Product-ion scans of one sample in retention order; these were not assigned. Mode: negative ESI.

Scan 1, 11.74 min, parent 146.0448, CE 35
```
61.9871|4%
81.0445|4%
85.0282|100%
102.0548|11%
105.0447|4%
128.0533|2%
146.0448|10%
```

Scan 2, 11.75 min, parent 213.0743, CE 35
```
63.9612|10%
64.9690|22%
65.9684|2%
92.0493|3%
93.0527|4%
136.0427|3%
137.0463|2%
141.0005|4%
142.0041|5%
147.0998|7%
149.1155|12%
156.0116|2%
157.0150|2%
213.0779|100%
```

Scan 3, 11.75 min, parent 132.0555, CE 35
```
58.9692|6%
63.8855|8%
65.0133|9%
65.9701|6%
67.0289|60%
74.9926|35%
77.0131|7%
81.0446|18%
91.0289|100%
92.9999|10%
98.1287|7%
105.0445|36%
130.0399|7%
132.0556|91%
```

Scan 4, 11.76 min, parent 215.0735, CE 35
```
65.9570|11%
66.9648|21%
93.0526|3%
132.9834|3%
142.9965|4%
143.9997|5%
144.0081|4%
147.0998|8%
148.9608|18%
149.1155|12%
159.0108|3%
174.9404|5%
192.9510|3%
215.0735|100%
```

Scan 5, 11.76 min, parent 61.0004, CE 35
```
60.9919|100%
```

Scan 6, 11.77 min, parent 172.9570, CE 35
```
74.9926|16%
76.9688|3%
90.9701|5%
94.9794|3%
129.0546|6%
132.0556|2%
132.9833|32%
154.9464|100%
172.9572|33%
```

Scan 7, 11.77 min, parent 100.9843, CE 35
```
56.9946|42%
58.0286|22%
60.9918|20%
74.9926|100%
84.9500|10%
```

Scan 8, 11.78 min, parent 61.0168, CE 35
```
60.9918|100%
```

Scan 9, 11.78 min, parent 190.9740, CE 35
```
74.9925|1%
90.9700|2%
132.9833|3%
134.9808|1%
150.9586|2%
164.9386|6%
190.9741|100%
```

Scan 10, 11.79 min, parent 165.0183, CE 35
```
79.9561|2%
82.0398|3%
90.9701|8%
121.0283|100%
149.0086|3%
165.0185|12%
```

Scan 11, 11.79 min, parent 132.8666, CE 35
```
65.0133|3%
74.9895|4%
74.9925|20%
91.0289|2%
93.0000|12%
106.0399|2%
132.8668|100%
```

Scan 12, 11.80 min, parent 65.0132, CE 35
```
54.9847|1%
65.0133|100%
```

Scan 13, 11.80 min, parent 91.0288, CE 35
```
50.0024|31%
59.9661|7%
64.0181|5%
74.9895|82%
91.0289|100%
```

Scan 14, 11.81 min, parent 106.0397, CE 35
```
59.9952|3%
64.0180|11%
65.0133|15%
79.0289|1%
103.9191|1%
106.0398|100%
```

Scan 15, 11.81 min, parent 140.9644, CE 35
```
63.9612|5%
74.9925|100%
```

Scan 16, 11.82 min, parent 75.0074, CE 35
```
74.9926|100%
```

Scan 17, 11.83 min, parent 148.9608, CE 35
```
74.9926|56%
90.9322|2%
106.0399|1%
148.9609|100%
```

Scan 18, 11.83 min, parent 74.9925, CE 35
```
74.9925|100%
```

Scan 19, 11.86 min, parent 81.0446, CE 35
```
64.0180|5%
65.0132|17%
81.0445|100%
```

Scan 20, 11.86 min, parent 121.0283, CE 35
```
51.0715|8%
65.9973|19%
78.9080|8%
78.9342|9%
93.0333|39%
94.9918|11%
118.1501|7%
121.0282|100%
```

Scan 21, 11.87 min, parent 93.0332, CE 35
```
60.9895|1%
65.0133|3%
65.0384|2%
65.9973|1%
73.0102|5%
74.9894|3%
90.9700|2%
93.0333|100%
```

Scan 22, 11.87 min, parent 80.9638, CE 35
```
64.0180|3%
65.0132|15%
80.9639|100%
```

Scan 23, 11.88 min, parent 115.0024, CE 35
```
71.0126|100%
71.0490|10%
73.0396|7%
74.9925|21%
75.8795|3%
88.0817|3%
115.0021|6%
```

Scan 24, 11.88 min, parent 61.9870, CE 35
```
61.9871|100%
61.9951|18%
```

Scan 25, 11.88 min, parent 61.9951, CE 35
```
61.9871|100%
61.9951|19%
```

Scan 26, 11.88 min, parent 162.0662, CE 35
```
56.9945|15%
65.0133|12%
66.0085|7%
81.0444|10%
82.0399|32%
95.0601|11%
120.0556|8%
121.0397|16%
121.0508|100%
122.9665|7%
135.0439|11%
136.0502|25%
140.9773|8%
146.0349|11%
```

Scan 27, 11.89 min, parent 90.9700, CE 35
```
50.0024|1%
74.9896|8%
90.9702|100%
```

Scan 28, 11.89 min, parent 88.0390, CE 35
```
50.3020|9%
63.8828|8%
69.5351|8%
80.7984|9%
84.7136|9%
88.0391|100%
```

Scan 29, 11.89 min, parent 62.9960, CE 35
```
60.9919|1%
62.9961|100%
```

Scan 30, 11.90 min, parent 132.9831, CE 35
```
65.0133|1%
74.9898|1%
74.9925|7%
82.0398|1%
91.0289|2%
93.0000|4%
106.0397|1%
132.9832|100%
```

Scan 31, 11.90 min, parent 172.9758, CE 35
```
74.9925|37%
76.9688|3%
85.0645|2%
90.9700|13%
111.0439|2%
129.0544|8%
132.0555|7%
132.9832|76%
133.9840|3%
154.9464|100%
172.9759|72%
```

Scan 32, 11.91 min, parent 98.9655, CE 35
```
53.9270|45%
82.9529|100%
```

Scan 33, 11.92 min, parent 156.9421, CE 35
```
65.0133|6%
74.9926|20%
78.9721|3%
79.9799|3%
90.9701|100%
91.0289|2%
92.0493|6%
93.0527|41%
115.0290|5%
130.0400|15%
133.9841|12%
156.9426|6%
```

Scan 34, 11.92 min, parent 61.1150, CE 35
```
60.9919|100%
```

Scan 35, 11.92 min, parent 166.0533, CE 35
```
74.9925|1%
79.9561|46%
80.9639|4%
121.0283|1%
122.0315|8%
124.0063|2%
124.0507|1%
166.0534|100%
```

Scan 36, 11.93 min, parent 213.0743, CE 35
```
63.9612|10%
64.9690|21%
65.9684|1%
92.0493|3%
93.0527|3%
136.0427|3%
137.0464|2%
141.0005|4%
142.0041|5%
147.0998|7%
149.1155|12%
156.0116|1%
157.0152|2%
213.0779|100%
```

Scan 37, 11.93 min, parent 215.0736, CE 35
```
65.9570|11%
66.9648|22%
78.9578|11%
140.0106|4%
141.0078|4%
141.0142|4%
142.9965|3%
144.0000|4%
144.0080|5%
147.0997|8%
148.9608|20%
149.1154|12%
174.9402|5%
215.0735|100%
```

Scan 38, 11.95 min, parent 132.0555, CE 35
```
58.0286|6%
64.0180|9%
65.0134|10%
67.0289|61%
67.0525|5%
74.9925|29%
77.0132|5%
77.0565|5%
81.0444|18%
91.0289|100%
93.0000|14%
105.0446|35%
132.0555|78%
```

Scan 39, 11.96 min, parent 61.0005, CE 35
```
60.9919|100%
```

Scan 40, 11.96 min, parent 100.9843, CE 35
```
56.9946|34%
57.0334|18%
58.0286|36%
60.9919|19%
74.9925|100%
```

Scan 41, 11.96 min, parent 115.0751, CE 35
```
60.0206|4%
71.0126|65%
71.0490|16%
73.0395|10%
74.9926|43%
90.9178|5%
93.1211|4%
97.9836|4%
115.0753|100%
```

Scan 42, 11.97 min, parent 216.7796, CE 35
```
74.9925|31%
78.9577|100%
140.0110|39%
143.0146|68%
145.0115|17%
150.9585|62%
194.9491|14%
```

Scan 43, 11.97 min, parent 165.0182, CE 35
```
79.9562|3%
82.0398|6%
90.9701|12%
121.0283|100%
149.0086|6%
165.0188|13%
```

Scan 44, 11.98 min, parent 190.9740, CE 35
```
74.9925|1%
76.9902|1%
90.9700|3%
132.9832|3%
134.9809|1%
150.9584|3%
164.9385|7%
173.0239|1%
173.0317|2%
190.9741|100%
```

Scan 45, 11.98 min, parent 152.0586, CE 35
```
107.0653|100%
134.0481|52%
152.0587|37%
```

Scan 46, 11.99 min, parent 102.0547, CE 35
```
51.8011|3%
57.4714|3%
61.2547|3%
62.7514|3%
63.6350|3%
70.0592|3%
72.2942|3%
72.3581|4%
73.0282|25%
75.5729|3%
75.5778|6%
82.6547|3%
98.1872|3%
102.0547|100%
```

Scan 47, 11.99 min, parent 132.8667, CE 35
```
65.0132|3%
74.9925|24%
91.0289|3%
93.0001|15%
106.0397|4%
132.8667|100%
```

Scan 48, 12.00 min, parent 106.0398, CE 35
```
59.9953|2%
64.0180|11%
65.0133|14%
79.0288|1%
106.0398|100%
```

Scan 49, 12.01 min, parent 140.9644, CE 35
```
63.9612|5%
74.9925|100%
```

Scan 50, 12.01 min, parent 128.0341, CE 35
```
79.0038|4%
79.9559|6%
128.0342|100%
```

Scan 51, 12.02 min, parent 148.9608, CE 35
```
74.9926|57%
90.9323|2%
104.0552|3%
104.0615|3%
105.0588|6%
105.0649|15%
106.0399|1%
131.0379|5%
131.0443|9%
148.9609|100%
```

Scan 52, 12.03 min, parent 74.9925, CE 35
```
74.9925|100%
```

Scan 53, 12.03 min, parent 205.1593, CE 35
```
205.1592|100%
```

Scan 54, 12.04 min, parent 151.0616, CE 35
```
76.9901|8%
106.0621|29%
106.0682|100%
107.0653|44%
133.0448|20%
133.0510|54%
134.0480|18%
136.0154|2%
151.0618|40%
```

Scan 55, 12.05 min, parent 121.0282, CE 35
```
51.0218|8%
65.0134|10%
65.9973|32%
79.0291|9%
93.0333|46%
94.0286|13%
94.9919|17%
121.0284|100%
```

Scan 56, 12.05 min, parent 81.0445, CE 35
```
64.0180|5%
65.0133|21%
81.0446|100%
```

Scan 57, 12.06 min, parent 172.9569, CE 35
```
74.9925|19%
90.9700|10%
104.0526|5%
129.0546|5%
132.0555|4%
132.9832|40%
154.9464|100%
172.9572|29%
```

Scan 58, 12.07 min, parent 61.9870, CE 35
```
61.9871|100%
61.9951|18%
```

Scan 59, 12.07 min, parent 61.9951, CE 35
```
61.9871|100%
61.9951|18%
```

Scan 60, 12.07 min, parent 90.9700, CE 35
```
50.0023|2%
51.9300|1%
54.9032|1%
59.9661|1%
70.0701|1%
74.9895|10%
90.9701|100%
```

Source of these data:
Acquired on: Q Exactive
Dose: 90 nM
Method: HILIC negative mode DDA
Time: 24 hours
Treatment: 13C7,15N-labelled homarine
Latitude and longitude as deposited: 48.15 N, 123.01 W
Material: marine particulate matter on filter
Setting: Puget Sound seawater, 8 m depth, summer
Study: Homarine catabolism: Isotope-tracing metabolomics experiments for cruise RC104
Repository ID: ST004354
